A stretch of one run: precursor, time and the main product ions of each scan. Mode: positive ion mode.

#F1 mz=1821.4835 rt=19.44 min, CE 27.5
1744.387=0.235
624.509=0.247
623.502=0.753
599.509=0.501
597.491=0.552
337.274=1.000
263.237=0.247
203.180=0.435
175.148=0.257
131.086=0.221

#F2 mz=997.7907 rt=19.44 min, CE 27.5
204.184=0.792
184.074=0.744
121.102=0.688
119.086=0.820
109.102=0.698
95.086=0.756
91.949=0.667
91.054=0.894
81.070=1.000
79.055=0.744

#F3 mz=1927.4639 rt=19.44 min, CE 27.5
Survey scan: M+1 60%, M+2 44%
1650.040=0.140
1051.623=0.124
1000.747=0.399
999.743=1.000
950.740=0.290
949.728=0.645
695.509=0.281
670.499=0.136
669.494=0.279
645.491=0.223

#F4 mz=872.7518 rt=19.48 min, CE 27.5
355.017=0.301
342.677=0.316
332.080=0.293
260.243=0.309
190.243=0.296
184.075=0.738
133.101=0.355
93.071=0.361
91.954=1.000
91.948=0.552

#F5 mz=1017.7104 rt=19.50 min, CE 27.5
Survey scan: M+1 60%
949.729=1.000
669.479=0.097
645.486=0.401
645.378=0.048
623.505=0.084
337.274=0.068
327.230=0.101
203.180=0.055
105.881=0.042
91.952=0.109

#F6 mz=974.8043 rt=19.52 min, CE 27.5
922.831=0.504
728.303=0.563
670.490=0.819
646.478=0.524
640.108=0.491
226.954=0.581
162.162=0.407
161.131=0.525
91.950=1.000
85.113=0.407

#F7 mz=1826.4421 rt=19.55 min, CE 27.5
950.731=0.532
949.729=1.000
900.715=0.326
899.712=0.583
669.487=0.104
646.488=0.137
645.488=0.408
623.510=0.069
619.472=0.073
595.471=0.072

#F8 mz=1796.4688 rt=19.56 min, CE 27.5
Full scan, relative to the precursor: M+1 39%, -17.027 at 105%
1115.784=0.937
792.078=1.000
642.793=0.960
585.388=0.889
340.072=0.855
207.203=0.636
125.796=0.502

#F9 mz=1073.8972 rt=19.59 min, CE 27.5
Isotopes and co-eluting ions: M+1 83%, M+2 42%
604.528=0.042
415.446=0.042
184.074=1.000
91.953=0.136
86.097=0.042

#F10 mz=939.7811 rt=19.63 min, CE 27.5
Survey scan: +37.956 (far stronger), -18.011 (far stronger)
859.843=0.375
780.938=0.394
612.524=0.373
545.206=0.354
182.870=0.370
137.134=0.357
95.086=0.380
91.954=1.000
91.948=0.516
81.070=0.556

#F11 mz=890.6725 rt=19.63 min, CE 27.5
510.997=0.392
416.752=0.319
367.802=0.343
136.134=0.311
127.123=0.303
102.920=0.290
91.953=1.000
77.929=0.275

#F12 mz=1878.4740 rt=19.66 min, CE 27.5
976.749=0.448
975.744=1.000
926.733=0.233
925.729=0.504
695.505=0.101
672.507=0.066
671.504=0.195
646.492=0.095
645.486=0.331
621.489=0.089

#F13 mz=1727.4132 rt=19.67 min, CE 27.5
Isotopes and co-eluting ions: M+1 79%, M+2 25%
926.735=0.736
925.728=1.000
900.726=0.093
899.719=0.100
849.696=0.086
823.681=0.299
645.486=0.292
623.507=0.098
621.490=0.135
599.509=0.082

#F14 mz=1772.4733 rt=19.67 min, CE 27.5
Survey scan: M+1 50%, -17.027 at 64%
1426.083=0.936
1389.968=0.954
874.644=0.943
705.802=0.892
471.635=0.784
458.618=0.784
337.275=1.000
313.613=0.779
307.928=0.778
156.495=0.610

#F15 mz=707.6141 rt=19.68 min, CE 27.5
503.098=0.281
459.250=0.266
343.032=0.262
188.974=0.231
188.891=0.226
91.952=1.000

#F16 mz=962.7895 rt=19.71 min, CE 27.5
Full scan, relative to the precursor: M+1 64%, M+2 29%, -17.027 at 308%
673.186=0.266
406.177=0.242
293.117=0.222
255.301=0.197
222.133=0.226
117.044=0.190
91.953=1.000

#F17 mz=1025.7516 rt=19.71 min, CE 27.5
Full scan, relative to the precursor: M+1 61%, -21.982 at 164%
1025.748=1.000
915.956=0.331
695.504=0.633
474.711=0.354
123.843=0.269
91.954=0.723
91.948=0.855

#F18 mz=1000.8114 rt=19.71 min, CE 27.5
148.816=0.239
146.254=0.267
118.121=0.268
94.444=0.225
91.952=1.000
91.263=0.238
70.712=0.205

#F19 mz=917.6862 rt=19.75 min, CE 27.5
860.573=0.165
849.696=1.000
708.469=0.150
576.707=0.168
569.452=0.165
547.474=0.166
157.157=0.149
142.060=0.163
109.102=0.154
91.950=0.562

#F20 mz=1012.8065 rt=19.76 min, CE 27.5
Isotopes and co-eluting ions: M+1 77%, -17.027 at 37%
665.671=0.224
624.501=0.184
153.184=0.180
102.023=0.187
101.046=0.183
91.950=1.000

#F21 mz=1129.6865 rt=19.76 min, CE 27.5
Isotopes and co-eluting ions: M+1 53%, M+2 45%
854.225=0.122
660.229=0.140
572.170=0.121
266.266=0.112
249.836=0.109
226.953=0.245
158.964=0.922
91.951=0.628
90.977=1.000

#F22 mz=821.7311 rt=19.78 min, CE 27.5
565.944=0.370
547.458=0.379
510.008=0.359
488.828=0.398
195.048=0.366
135.915=0.344
114.118=0.319
95.086=0.345
91.955=0.934
91.949=1.000

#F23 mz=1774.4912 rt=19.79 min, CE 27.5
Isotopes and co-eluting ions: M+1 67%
623.505=0.207
600.511=0.509
599.504=1.000
574.494=0.284
573.490=0.965
337.275=0.256
269.226=0.156
203.180=0.187
135.117=0.227
123.117=0.184

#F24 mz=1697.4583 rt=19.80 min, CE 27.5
1304.936=0.137
1250.023=0.135
612.937=0.136
599.504=0.923
598.192=0.120
573.489=1.000
547.476=0.708
337.278=0.133
263.238=0.164
121.102=0.114

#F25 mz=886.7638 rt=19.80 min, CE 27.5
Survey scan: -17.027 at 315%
448.104=0.453
91.953=1.000
91.948=0.720

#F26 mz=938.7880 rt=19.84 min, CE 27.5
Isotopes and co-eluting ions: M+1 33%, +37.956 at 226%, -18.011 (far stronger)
922.858=0.211
628.180=0.249
373.173=0.194
295.711=0.208
245.946=0.223
204.796=0.211
179.847=0.192
137.841=0.220
91.951=1.000
81.071=0.197

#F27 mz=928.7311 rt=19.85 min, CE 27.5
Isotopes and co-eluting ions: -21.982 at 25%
928.738=1.000
425.772=0.099
117.914=0.086
91.950=0.473
81.070=0.111

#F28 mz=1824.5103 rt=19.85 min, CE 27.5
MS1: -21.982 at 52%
1800.433=0.491
715.426=0.410
599.506=1.000
425.613=0.351
420.670=0.336
411.958=0.394
349.990=0.370
344.211=0.462
323.702=0.354
171.722=0.274

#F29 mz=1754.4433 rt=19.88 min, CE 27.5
902.732=0.537
901.728=1.000
876.716=0.449
875.713=0.740
622.491=0.156
621.488=0.378
600.513=0.044
599.506=0.208
595.471=0.115
573.490=0.068

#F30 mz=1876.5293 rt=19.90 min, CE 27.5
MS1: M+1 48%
1038.453=0.636
923.247=0.702
649.525=1.000
599.504=0.868
520.048=0.627
510.983=0.629
342.510=0.612
337.276=0.782
299.136=0.588
284.465=0.552

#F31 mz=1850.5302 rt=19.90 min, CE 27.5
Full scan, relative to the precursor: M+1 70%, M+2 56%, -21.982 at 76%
1713.806=0.726
1476.692=0.745
902.734=0.799
901.735=0.890
671.363=0.720
655.889=0.573
599.508=1.000
460.901=0.564
289.098=0.574
272.029=0.546

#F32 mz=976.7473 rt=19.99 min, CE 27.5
976.751=1.000
746.533=0.240
654.535=0.294
646.489=0.255
133.101=0.304
95.086=0.369
91.950=0.710
91.055=0.410
81.070=0.282
79.055=0.256

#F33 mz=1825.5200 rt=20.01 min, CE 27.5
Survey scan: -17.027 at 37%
625.522=0.735
601.523=0.467
600.509=0.230
599.505=1.000
339.289=0.706
269.227=0.291
203.180=0.466
161.133=0.193
133.101=0.208
131.085=0.192

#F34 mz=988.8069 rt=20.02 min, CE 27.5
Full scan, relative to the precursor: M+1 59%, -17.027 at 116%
564.688=0.119
521.900=0.108
204.874=0.148
91.952=1.000

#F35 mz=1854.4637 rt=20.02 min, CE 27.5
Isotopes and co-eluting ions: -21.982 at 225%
951.744=1.000
925.731=0.986
669.492=0.181
647.500=0.290
626.532=0.108
625.524=0.132
621.490=0.145
599.505=0.069
339.289=0.103
203.180=0.076

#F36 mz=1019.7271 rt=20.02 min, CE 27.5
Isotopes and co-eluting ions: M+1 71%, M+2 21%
951.744=1.000
669.486=0.083
647.504=0.301
625.523=0.041
339.291=0.045
91.955=0.160
91.948=0.149

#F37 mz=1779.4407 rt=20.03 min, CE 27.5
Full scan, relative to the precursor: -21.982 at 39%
951.745=0.218
926.735=0.697
925.728=1.000
876.717=0.294
875.716=0.568
669.489=0.143
621.488=0.248
599.501=0.129
597.487=0.134
534.589=0.101

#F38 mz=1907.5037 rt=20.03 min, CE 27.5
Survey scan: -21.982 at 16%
978.767=0.491
978.586=0.117
977.756=1.000
952.752=0.378
951.746=0.975
825.927=0.108
697.519=0.130
671.503=0.101
667.125=0.105
647.506=0.229

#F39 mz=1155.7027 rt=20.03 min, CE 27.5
952.734=0.131
427.174=0.101
249.939=0.091
226.952=0.156
176.170=0.099
158.964=0.715
91.953=0.291
90.977=1.000

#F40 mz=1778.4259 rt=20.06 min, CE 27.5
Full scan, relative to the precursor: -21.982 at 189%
1186.226=0.123
951.750=0.353
925.733=1.000
875.714=0.373
871.244=0.108
684.772=0.108
669.487=0.139
601.520=0.128
600.513=0.229
597.487=0.108

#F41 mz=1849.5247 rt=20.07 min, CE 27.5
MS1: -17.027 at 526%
1825.027=0.878
1691.809=0.964
1486.976=0.786
1221.163=0.828
954.576=0.888
741.819=0.845
702.730=0.857
609.537=0.715
568.279=0.787
339.293=1.000

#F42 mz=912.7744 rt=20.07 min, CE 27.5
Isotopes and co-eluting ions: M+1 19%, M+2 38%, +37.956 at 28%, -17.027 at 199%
419.506=0.254
387.027=0.285
255.108=0.236
245.163=0.231
240.851=0.251
113.008=0.239
91.955=0.315
91.949=1.000

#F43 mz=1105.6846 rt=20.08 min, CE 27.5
901.724=0.263
226.953=0.233
211.083=0.152
158.965=0.782
119.145=0.141
91.951=0.771
90.977=1.000

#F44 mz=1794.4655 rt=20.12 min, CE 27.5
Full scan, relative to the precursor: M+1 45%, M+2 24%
1458.813=0.681
1298.130=0.692
953.765=0.646
952.772=1.000
927.747=0.913
889.725=0.751
827.120=0.590
741.519=0.552
654.344=0.605
419.547=0.516

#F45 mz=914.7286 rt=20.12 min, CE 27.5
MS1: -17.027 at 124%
914.720=0.961
682.059=0.386
521.327=0.278
343.037=0.328
262.255=0.329
160.859=0.238
91.949=1.000

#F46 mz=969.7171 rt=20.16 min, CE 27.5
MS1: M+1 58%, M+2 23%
901.729=1.000
711.500=0.059
645.483=0.092
597.485=0.165
575.499=0.114
220.245=0.053
184.074=0.070
155.968=0.057
91.954=0.099
91.949=0.079

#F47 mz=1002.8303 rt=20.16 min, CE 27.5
361.259=0.210
309.709=0.224
150.969=0.219
97.917=0.202
91.949=1.000
81.070=0.206

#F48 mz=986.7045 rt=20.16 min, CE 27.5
928.736=0.913
903.537=0.256
901.721=1.000
782.594=0.266
447.781=0.258
415.125=0.276
406.795=0.237
217.032=0.266
91.951=0.991
80.948=0.649

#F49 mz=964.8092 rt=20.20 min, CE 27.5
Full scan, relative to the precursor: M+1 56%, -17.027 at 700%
886.003=0.150
819.901=0.147
682.017=0.144
627.366=0.139
201.925=0.110
184.957=0.107
136.065=0.122
91.956=0.169
91.950=1.000

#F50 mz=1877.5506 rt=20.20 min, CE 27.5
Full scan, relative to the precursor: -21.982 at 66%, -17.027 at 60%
651.536=0.849
625.525=0.685
623.508=0.323
601.524=0.703
339.291=1.000
337.276=0.374
269.228=0.343
203.180=0.777
133.102=0.419
131.086=0.400

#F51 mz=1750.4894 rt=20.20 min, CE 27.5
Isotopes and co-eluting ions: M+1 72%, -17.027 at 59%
711.305=0.268
660.407=0.331
575.509=1.000
496.514=0.238
397.190=0.271
313.274=0.277
269.226=0.237
203.180=0.416
136.828=0.184
121.101=0.166

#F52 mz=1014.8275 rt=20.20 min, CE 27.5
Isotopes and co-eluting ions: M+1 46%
929.753=0.248
475.323=0.259
298.783=0.229
279.255=0.233
154.190=0.207
135.003=0.436
91.955=0.884
91.948=1.000
89.903=0.193
80.874=0.189

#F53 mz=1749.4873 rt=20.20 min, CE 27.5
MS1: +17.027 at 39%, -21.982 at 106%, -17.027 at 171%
1316.530=0.585
853.730=0.551
730.509=0.528
575.507=1.000
549.495=0.540
383.328=0.538
248.399=0.400
244.486=0.424
180.051=0.372
147.117=0.370

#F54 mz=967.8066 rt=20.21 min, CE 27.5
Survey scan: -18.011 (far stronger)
713.774=0.212
175.115=0.163
162.956=0.169
149.911=0.186
107.067=0.147
91.951=1.000
88.076=0.206

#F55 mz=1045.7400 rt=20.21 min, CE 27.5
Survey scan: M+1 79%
977.766=1.000
518.606=0.223
388.104=0.205
291.988=0.201
246.217=0.225
190.869=0.212
102.879=0.207
91.954=0.281
91.949=0.276

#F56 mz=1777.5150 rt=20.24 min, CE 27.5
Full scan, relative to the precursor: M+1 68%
623.503=0.258
601.521=0.863
576.508=0.438
575.506=1.000
573.489=0.276
339.290=0.169
337.274=0.281
313.274=0.199
269.228=0.216
203.180=0.356

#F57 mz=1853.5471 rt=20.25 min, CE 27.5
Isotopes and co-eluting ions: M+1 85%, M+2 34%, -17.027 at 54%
627.539=0.521
625.523=0.569
601.523=1.000
575.506=0.373
501.133=0.321
478.614=0.320
339.293=0.604
337.275=0.477
269.229=0.388
203.180=0.611

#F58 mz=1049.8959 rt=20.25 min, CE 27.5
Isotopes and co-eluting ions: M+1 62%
184.074=1.000
86.097=0.061

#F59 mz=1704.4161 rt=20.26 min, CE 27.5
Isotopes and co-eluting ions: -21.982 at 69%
901.728=1.000
603.528=0.325
602.524=0.840
601.520=0.524
576.508=0.816
575.503=0.986
574.495=0.927
573.490=0.645
550.495=0.555
549.490=0.466

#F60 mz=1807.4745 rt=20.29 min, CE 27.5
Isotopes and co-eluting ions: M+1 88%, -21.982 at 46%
978.771=0.141
977.763=0.252
928.750=0.527
927.745=1.000
902.729=0.453
901.728=0.790
647.508=0.142
645.485=0.223
623.505=0.163
597.487=0.104

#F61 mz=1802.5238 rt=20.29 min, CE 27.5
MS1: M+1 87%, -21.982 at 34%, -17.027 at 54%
623.512=0.329
602.527=0.390
601.524=1.000
576.507=0.280
575.504=0.865
339.290=0.369
337.274=0.264
287.238=0.279
269.228=0.250
203.180=0.485

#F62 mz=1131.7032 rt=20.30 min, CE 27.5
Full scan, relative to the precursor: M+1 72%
660.340=0.184
226.952=0.349
158.965=0.682
139.059=0.175
91.952=0.794
90.977=1.000

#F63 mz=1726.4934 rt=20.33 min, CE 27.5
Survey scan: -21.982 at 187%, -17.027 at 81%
653.634=0.091
623.503=0.095
601.521=0.241
599.506=0.312
576.510=0.090
575.505=1.000
573.494=0.158
549.491=0.212
313.275=0.130
263.238=0.099

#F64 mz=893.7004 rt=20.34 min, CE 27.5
404.781=0.205
180.962=0.201
135.412=0.174
91.952=1.000
90.155=0.177

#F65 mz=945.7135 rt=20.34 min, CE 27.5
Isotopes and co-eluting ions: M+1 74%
877.729=1.000
621.487=0.084
597.485=0.153
595.470=0.050
575.506=0.082
91.954=0.159
91.948=0.075

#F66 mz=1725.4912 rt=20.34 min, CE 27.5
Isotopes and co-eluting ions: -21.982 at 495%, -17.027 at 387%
575.506=1.000
512.893=0.417
482.505=0.413
415.952=0.336
351.788=0.415
300.223=0.329
257.560=0.278
221.716=0.287
143.736=0.280
123.116=0.275

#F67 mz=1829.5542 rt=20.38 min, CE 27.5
653.553=0.119
649.524=0.118
627.540=0.109
602.522=0.302
601.520=1.000
599.506=0.316
575.505=0.221
339.290=0.209
265.253=0.114
135.117=0.120

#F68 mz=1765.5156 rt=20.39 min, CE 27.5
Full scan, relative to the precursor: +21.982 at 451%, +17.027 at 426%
1284.955=0.940
1269.338=0.779
1206.510=1.000
641.767=0.817
599.511=0.975
575.507=0.817
567.022=0.795
344.252=0.772
268.675=0.670
168.407=0.547

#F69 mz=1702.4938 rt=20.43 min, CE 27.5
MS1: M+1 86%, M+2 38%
601.522=0.132
600.509=0.141
599.505=0.339
576.509=0.343
575.505=1.000
574.494=0.092
573.488=0.307
549.490=0.220
263.237=0.124
121.101=0.094

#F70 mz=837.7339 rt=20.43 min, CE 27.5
837.724=0.851
135.118=0.372
123.118=0.418
95.086=0.921
91.952=0.952
85.101=0.376
83.086=0.380
81.070=1.000
69.070=0.464
67.055=0.420

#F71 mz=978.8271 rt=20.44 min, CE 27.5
964.442=0.329
609.441=0.306
562.321=0.342
533.981=0.294
261.956=0.327
95.086=0.417
91.951=1.000
91.054=0.282
83.085=0.310
81.070=0.491

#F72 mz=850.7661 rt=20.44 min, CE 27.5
508.091=0.521
507.276=0.512
474.283=0.568
438.886=0.488
299.140=0.553
91.954=0.938
91.948=1.000

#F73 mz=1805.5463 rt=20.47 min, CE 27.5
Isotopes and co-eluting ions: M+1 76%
650.526=0.211
627.535=0.280
625.521=0.223
602.523=0.330
601.520=1.000
599.505=0.518
576.505=0.307
575.507=0.535
339.292=0.154
135.117=0.152

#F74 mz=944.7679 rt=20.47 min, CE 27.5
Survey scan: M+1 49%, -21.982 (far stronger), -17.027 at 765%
465.783=0.428
253.106=0.366
216.938=0.329
170.004=0.339
130.896=0.328
123.117=0.382
91.954=1.000
91.948=0.689
69.030=0.297
67.054=0.307

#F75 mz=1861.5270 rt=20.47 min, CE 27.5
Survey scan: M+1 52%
1006.788=0.374
1005.792=0.738
980.779=0.403
979.766=1.000
954.766=0.305
953.765=0.727
929.760=0.466
903.748=0.287
701.555=0.205
647.507=0.180

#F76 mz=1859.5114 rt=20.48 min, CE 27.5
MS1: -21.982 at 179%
1317.375=0.693
1132.083=0.629
954.780=0.686
953.767=1.000
927.743=0.984
651.566=0.603
469.781=0.598
397.256=0.517
371.483=0.468
324.547=0.461

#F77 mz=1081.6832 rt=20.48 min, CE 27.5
877.721=0.078
754.298=0.070
264.267=0.068
226.951=0.286
184.074=0.189
182.895=0.070
158.965=1.000
91.955=0.109
91.950=0.265
90.977=0.900

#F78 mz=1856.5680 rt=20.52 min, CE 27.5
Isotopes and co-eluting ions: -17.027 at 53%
1759.278=0.897
679.557=0.736
653.555=0.669
602.526=0.750
575.507=1.000
342.964=0.831
339.292=0.800
269.227=0.534
203.179=0.630
135.117=0.758

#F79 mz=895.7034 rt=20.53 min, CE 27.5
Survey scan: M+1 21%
868.748=0.195
447.818=0.199
207.084=0.172
167.201=0.208
106.991=0.158
91.952=1.000
76.006=0.150
70.957=0.158

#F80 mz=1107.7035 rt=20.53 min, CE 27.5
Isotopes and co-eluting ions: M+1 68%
541.568=0.205
382.970=0.217
250.765=0.177
226.953=0.350
158.964=1.000
91.952=0.915
90.977=0.770

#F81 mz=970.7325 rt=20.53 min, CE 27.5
754.917=0.363
718.119=0.308
634.736=0.353
608.891=0.334
590.635=0.306
469.339=0.332
448.735=0.311
365.236=0.393
91.955=0.629
91.949=1.000

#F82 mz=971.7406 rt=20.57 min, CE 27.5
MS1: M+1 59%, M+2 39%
903.744=1.000
837.914=0.072
778.973=0.078
647.500=0.105
645.839=0.068
623.494=0.071
599.504=0.134
254.738=0.071
239.176=0.066
91.951=0.574

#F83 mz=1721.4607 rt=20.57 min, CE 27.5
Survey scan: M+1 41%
1289.604=0.911
904.752=0.930
903.745=0.931
540.684=1.000
388.069=0.742
365.074=0.714
259.290=0.578
191.915=0.588
166.046=0.485
145.019=0.474

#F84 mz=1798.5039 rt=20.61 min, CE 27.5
1791.938=0.248
1042.315=0.255
955.782=0.205
929.769=1.000
903.745=0.294
891.747=0.520
636.920=0.200
361.548=0.159
311.358=0.170
236.494=0.169

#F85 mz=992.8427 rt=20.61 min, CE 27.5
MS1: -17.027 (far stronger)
856.130=0.380
726.651=0.399
602.070=0.336
572.609=0.361
384.247=0.387
322.773=0.356
254.815=0.387
91.954=1.000
91.948=0.465

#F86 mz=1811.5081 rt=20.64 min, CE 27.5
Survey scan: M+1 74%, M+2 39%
930.763=0.544
929.761=1.000
904.745=0.447
903.744=0.827
648.509=0.100
647.501=0.256
625.523=0.150
603.538=0.063
599.506=0.087
239.096=0.076

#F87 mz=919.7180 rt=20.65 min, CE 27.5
834.756=0.581
763.085=0.130
592.528=0.181
205.950=0.109
189.098=0.107
106.901=0.099
91.952=1.000
80.988=0.097
77.094=0.102
64.928=0.099

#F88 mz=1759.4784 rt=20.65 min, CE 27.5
1293.015=0.354
946.492=0.297
904.745=0.468
903.748=1.000
877.737=0.577
834.750=0.323
762.306=0.359
605.537=0.429
578.518=0.374
341.266=0.288

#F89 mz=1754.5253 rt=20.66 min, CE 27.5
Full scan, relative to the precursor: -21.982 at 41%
775.100=0.501
705.578=0.519
651.331=0.521
577.519=1.000
575.504=0.464
551.506=0.508
478.896=0.383
269.227=0.385
243.483=0.396
133.090=0.303

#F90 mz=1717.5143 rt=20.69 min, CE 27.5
906.759=0.055
905.758=1.000
904.748=0.239
903.742=0.142
834.756=0.239
625.519=0.077
623.503=0.154
603.534=0.063
601.520=0.098
592.531=0.050

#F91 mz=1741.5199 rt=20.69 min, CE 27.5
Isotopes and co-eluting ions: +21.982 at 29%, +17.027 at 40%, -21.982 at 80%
930.763=0.730
929.760=1.000
835.759=0.085
834.755=0.120
648.508=0.052
647.501=0.125
645.487=0.054
626.526=0.041
625.520=0.116
603.540=0.054

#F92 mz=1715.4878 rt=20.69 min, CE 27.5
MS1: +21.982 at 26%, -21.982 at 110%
903.744=1.000
834.758=0.171
604.538=0.395
603.532=0.633
602.524=0.854
601.521=0.716
571.553=0.343
570.549=0.388
523.474=0.161
265.254=0.173

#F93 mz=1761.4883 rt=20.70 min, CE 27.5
930.765=0.337
929.760=0.592
904.749=0.510
903.744=1.000
880.746=0.345
879.745=0.447
604.538=0.344
603.531=0.523
602.523=0.460
601.520=0.382

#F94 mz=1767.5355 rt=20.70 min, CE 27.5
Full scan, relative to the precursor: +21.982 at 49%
1479.132=0.074
956.777=0.679
955.775=1.000
742.034=0.058
711.183=0.060
673.521=0.100
651.536=0.086
625.524=0.073
624.512=0.062
407.082=0.058

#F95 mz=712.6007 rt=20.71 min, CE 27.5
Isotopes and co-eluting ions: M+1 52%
641.926=0.149
239.773=0.115
91.951=1.000
68.925=0.098

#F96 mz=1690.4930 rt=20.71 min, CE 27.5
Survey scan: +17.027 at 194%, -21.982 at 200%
879.744=1.000
602.524=0.332
601.521=0.311
578.522=0.399
577.516=0.659
576.508=0.674
575.505=0.406
572.553=0.308
571.552=0.454
570.549=0.318

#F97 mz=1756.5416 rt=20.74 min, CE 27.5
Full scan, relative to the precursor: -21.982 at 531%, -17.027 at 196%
625.523=0.128
603.537=0.289
602.524=0.134
601.521=0.912
578.526=0.187
577.520=1.000
576.508=0.125
575.506=0.498
339.292=0.140
203.179=0.139

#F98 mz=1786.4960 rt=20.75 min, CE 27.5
929.760=1.000
903.735=0.120
879.743=0.344
605.546=0.173
604.539=0.475
603.533=0.766
602.524=0.978
601.520=0.859
265.253=0.155
135.117=0.104

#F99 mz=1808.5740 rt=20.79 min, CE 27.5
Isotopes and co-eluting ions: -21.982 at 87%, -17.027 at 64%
651.537=0.159
629.557=0.340
627.539=0.230
604.539=0.437
603.535=1.000
602.527=0.238
601.519=0.871
578.526=0.225
577.521=0.428
265.253=0.252

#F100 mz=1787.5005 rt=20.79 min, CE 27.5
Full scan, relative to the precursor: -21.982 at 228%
930.762=0.516
929.760=1.000
880.753=0.168
879.744=0.406
605.541=0.106
604.539=0.286
603.532=0.363
602.524=0.365
601.521=0.281
599.503=0.124

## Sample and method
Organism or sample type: Mus musculus
Acquired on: Thermo Q Exactive Orbitrap
Treatment: dimethyl fumarate
Material: blood plasma
Medium: high-fat diet
This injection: diet: HFD; sample source: Plasma
Dataset: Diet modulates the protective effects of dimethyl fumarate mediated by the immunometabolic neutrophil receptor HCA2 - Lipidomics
